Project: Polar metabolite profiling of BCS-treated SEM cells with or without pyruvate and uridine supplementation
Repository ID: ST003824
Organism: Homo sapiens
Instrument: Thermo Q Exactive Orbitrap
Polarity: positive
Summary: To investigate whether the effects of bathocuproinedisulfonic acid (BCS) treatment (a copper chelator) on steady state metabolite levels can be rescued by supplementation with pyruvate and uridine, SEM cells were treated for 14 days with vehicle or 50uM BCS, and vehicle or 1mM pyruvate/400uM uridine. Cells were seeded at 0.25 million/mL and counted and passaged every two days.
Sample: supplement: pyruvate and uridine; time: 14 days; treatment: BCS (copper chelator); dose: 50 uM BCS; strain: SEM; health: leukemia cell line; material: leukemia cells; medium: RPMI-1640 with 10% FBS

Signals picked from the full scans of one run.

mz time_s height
231.097 511 3.8e5
185.128 511 1.0e5
291.068 511 8.2e4
347.057 511 6.2e4
307.025 511 4.7e4
565.997 511 4.4e4
330.057 511 4.4e4
177.112 511 3.8e4
275.134 511 3.6e4
219.097 513 2.6e5
164.067 513 9.3e4
346.123 513 6.5e4
201.087 513 4.2e4
228.122 513 3.7e4
123.988 515 2.0e5
185.963 515 1.8e5
191.102 515 1.3e5
187.107 515 9.2e4
143.995 515 6.0e4
311.107 516 1.5e5
274.092 516 1.5e5
205.118 516 1.3e5
327.102 516 9.8e4
252.143 516 5.1e4
125.096 516 4.5e4
201.937 516 4.2e4
173.165 516 3.6e4
185.055 518 1.3e5
225.048 518 1.3e5
292.102 518 1.2e5
319.062 518 1.2e5
120.070 518 7.5e4
293.084 518 6.6e4
120.061 518 6.0e4
167.081 518 5.8e4
87.104 518 5.7e4
124.079 518 4.7e4
335.036 518 4.6e4
237.196 518 4.0e4
332.094 519 2.0e5
124.072 519 1.6e5
721.500 519 9.6e4
316.117 519 8.8e4
461.357 519 7.8e4
131.162 519 5.8e4
457.302 519 5.4e4
133.085 519 4.3e4
230.175 519 4.3e4
358.195 519 4.2e4
213.112 519 3.9e4
104.107 521 5.3e5
88.112 521 3.9e5
310.112 521 2.3e5
401.212 521 9.3e4
115.123 521 7.1e4
115.075 521 6.3e4
179.037 521 6.1e4
235.153 521 5.5e4
116.143 521 4.7e4
177.054 521 4.6e4
294.226 521 4.3e4
146.117 521 4.1e4
186.112 521 4.0e4
164.143 521 4.0e4
199.096 521 4.0e4
207.123 521 3.9e4
196.064 522 1.6e5
139.018 522 1.0e5
328.112 522 1.0e5
293.010 522 8.7e4
255.008 522 7.3e4
611.178 522 5.9e4
219.133 522 5.2e4
403.303 522 5.1e4
270.278 522 4.1e4
155.081 522 4.0e4
272.185 522 3.9e4
343.151 524 1.4e5
132.057 524 7.4e4
228.232 524 6.8e4
758.212 524 6.7e4
300.200 524 6.1e4
370.195 524 5.1e4
95.060 524 4.8e4
344.226 524 4.6e4
322.123 524 4.6e4
281.139 524 4.3e4
326.252 524 4.1e4
211.018 525 1.3e5
444.377 525 1.2e5
97.991 525 9.2e4
157.073 525 8.9e4
187.069 525 8.0e4
366.130 525 6.2e4
165.051 525 5.3e4
261.241 525 4.9e4
339.101 525 4.8e4
112.039 525 4.8e4
202.107 525 4.5e4
112.076 525 4.1e4
